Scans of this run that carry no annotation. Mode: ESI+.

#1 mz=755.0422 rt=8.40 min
idx;peak_mz;Rel. Int.
1;99.0803;406
2;101.0955;343
3;115.0752;242
4;117.0906;269
5;159.1376;230
6;226.9490;222
7;233.1738;246
8;244.1656;312
9;273.1950;535
10;331.2214;277
11;387.2286;222
12;389.2515;308
13;447.2916;281
14;505.3250;219
15;545.3671;215
16;621.4189;390
17;679.4561;230
18;737.5046;375
19;746.5173;226
20;747.0515;394
21;749.1649;219
22;751.5132;222
23;752.4222;203
24;752.5304;289
25;753.4775;437
26;753.5406;261
27;755.0454;999

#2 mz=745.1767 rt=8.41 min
idx;peak_mz;Rel. Int.
1;81.0313;44
2;87.0437;37
3;99.0810;35
4;101.0954;46
5;115.0767;45
6;117.0897;78
7;157.1193;37
8;175.1342;50
9;186.1251;125
10;215.1440;67
11;233.1738;50
12;244.1666;102
13;247.8279;37
14;273.1845;89
15;302.2057;37
16;305.8754;22
17;313.1996;31
18;325.2212;21
19;331.2257;33
20;389.2498;46
21;438.2882;24
22;447.2912;72
23;448.2960;22
24;496.3285;23
25;505.3346;59
26;506.3361;34
27;561.3546;24
28;563.3837;40
29;621.4222;44
30;737.5075;46
31;738.5095;44
32;742.4900;26
33;742.9963;25
34;743.1976;41
35;743.5255;84
36;745.1800;999

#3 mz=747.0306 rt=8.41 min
idx;peak_mz;Rel. Int.
1;99.0805;34
2;117.0894;53
3;186.1226;44
4;215.1467;57
5;244.1675;52
6;273.1873;42
7;389.2450;38
8;621.4293;31
9;679.4603;36
10;737.5032;33
11;743.5153;34
12;744.8441;801
13;745.1783;999
14;745.5147;698

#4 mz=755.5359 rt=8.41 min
idx;peak_mz;Rel. Int.
1;99.0813;269
2;157.1081;282
3;175.1337;454
4;233.1710;219
5;234.1788;191
6;244.1688;226
7;313.2085;163
8;360.2542;229
9;387.2295;175
10;389.2618;175
11;418.7920;213
12;447.2960;263
13;448.2940;188
14;505.3344;420
15;561.3449;204
16;563.3749;504
17;621.4114;291
18;679.4774;182
19;680.4821;169
20;749.5976;166
21;752.5178;166
22;752.8736;191
23;753.5325;191
24;754.0302;344
25;755.5410;999

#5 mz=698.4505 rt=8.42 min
idx;peak_mz;Rel. Int.
1;87.0439;85
2;135.0866;11
3;150.1332;10
4;158.9664;23
5;226.9504;19
6;229.1395;25
7;299.1503;13
8;316.1841;10
9;319.1977;14
10;337.1018;32
11;403.2822;9
12;430.9041;19
13;445.2675;14
14;559.3579;10
15;615.2904;12
16;675.4468;53
17;675.9403;15
18;676.4482;18
19;695.3951;11
20;695.4646;18
21;695.5402;16
22;695.9746;86
23;696.4774;78
24;696.5341;10
25;698.4515;999

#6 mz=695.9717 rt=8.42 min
idx;peak_mz;Rel. Int.
1;81.0334;103
2;87.0432;430
3;200.1247;87
4;218.1659;89
5;226.9361;97
6;229.1492;89
7;255.1525;114
8;337.1070;114
9;338.1015;133
10;355.2527;92
11;365.1513;103
12;429.2878;95
13;430.9182;149
14;432.7370;87
15;488.8843;89
16;632.4753;87
17;639.9747;116
18;646.9146;87
19;675.4577;444
20;675.9458;133
21;676.9376;195
22;689.7809;95
23;692.4619;284
24;692.5488;92
25;693.4462;206
26;694.2992;87
27;695.9730;999

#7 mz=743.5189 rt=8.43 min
idx;peak_mz;Rel. Int.
1;87.0431;281
2;99.0767;351
3;101.0974;324
4;115.0757;261
5;117.0909;450
6;157.1194;251
7;175.1323;238
8;186.1216;367
9;214.1341;232
10;226.9500;304
11;244.1652;364
12;273.1830;284
13;302.2103;258
14;387.2355;235
15;389.2446;367
16;438.2852;311
17;447.2913;278
18;496.8315;298
19;561.3617;248
20;563.3717;294
21;583.4085;261
22;621.4193;652
23;679.4609;291
24;713.9877;222
25;737.5184;377
26;740.5272;321
27;741.5470;255
28;743.5223;999

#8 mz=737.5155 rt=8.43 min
idx;peak_mz;Rel. Int.
1;81.0319;257
2;99.0854;187
3;115.0719;298
4;117.0912;389
5;157.1263;216
6;166.1288;175
7;175.1310;251
8;184.8897;178
9;206.1419;187
10;226.9531;251
11;233.1755;520
12;286.8778;164
13;313.2029;181
14;337.1011;327
15;338.1107;196
16;371.2406;172
17;380.2432;307
18;389.2521;362
19;409.2664;336
20;429.2959;178
21;438.2901;298
22;447.2895;187
23;467.3129;278
24;467.8123;210
25;496.3317;570
26;496.8293;225
27;525.3494;570
28;525.8502;292
29;554.8600;178
30;583.3898;216
31;641.4321;169
32;641.9435;164
33;735.4492;856
34;735.4945;999
35;735.9845;383
36;737.5065;538

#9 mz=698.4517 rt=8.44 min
idx;peak_mz;Rel. Int.
1;81.0288;17
2;87.0438;54
3;120.9721;10
4;132.1052;9
5;182.1297;9
6;226.9536;37
7;270.0209;9
8;287.1849;17
9;337.1046;39
10;430.9070;16
11;502.8200;9
12;515.3148;9
13;553.8340;9
14;571.0596;11
15;669.3934;9
16;675.4491;21
17;675.9388;28
18;676.4547;18
19;689.4786;12
20;695.2029;9
21;695.4089;10
22;695.4492;13
23;695.4854;12
24;695.5346;15
25;695.9785;145
26;696.4834;72
27;698.4514;999

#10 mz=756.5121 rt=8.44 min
idx;peak_mz;Rel. Int.
1;99.0806;25
2;117.0922;29
3;157.1229;29
4;159.1403;30
5;186.1248;36
6;215.1427;31
7;226.9568;23
8;244.1687;60
9;302.2099;25
10;331.2414;21
11;344.8672;20
12;371.2410;22
13;387.2335;49
14;429.2904;30
15;447.3049;22
16;505.3366;43
17;563.3848;62
18;661.4504;26
19;737.5073;23
20;753.5484;22
21;753.9974;52
22;754.5206;43
23;756.5125;999

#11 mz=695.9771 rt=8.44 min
idx;peak_mz;Rel. Int.
1;87.0436;554
2;128.9600;123
3;158.9638;238
4;215.7495;158
5;226.9524;350
6;229.1425;165
7;233.1770;130
8;287.1835;294
9;332.9341;126
10;337.0951;158
11;362.9201;133
12;387.2465;112
13;417.2431;133
14;513.3654;126
15;515.3262;165
16;646.9120;189
17;647.3675;182
18;675.9441;221
19;676.4539;175
20;691.4322;123
21;692.4625;256
22;693.4575;231
23;693.4930;333
24;694.4460;207
25;695.9755;999

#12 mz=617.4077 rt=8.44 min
idx;peak_mz;Rel. Int.
1;101.0735;42
2;123.0431;42
3;140.9753;33
4;157.0804;41
5;206.0934;36
6;216.9188;37
7;217.1295;45
8;264.1745;41
9;267.1645;34
10;294.2020;42
11;321.2365;33
12;337.1017;154
13;338.1118;50
14;360.2081;45
15;372.8886;41
16;412.9196;33
17;433.2125;34
18;475.7033;42
19;527.3506;58
20;542.8964;40
21;563.8787;38
22;594.4207;66
23;605.1235;33
24;613.8831;33
25;614.4188;102
26;614.6100;40
27;614.9353;71
28;615.4316;119
29;615.5319;33
30;615.5823;64
31;617.4138;999

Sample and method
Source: Homo sapiens
Instrument: maXis
Sample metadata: material: feces
Dataset: Danone fermentation study
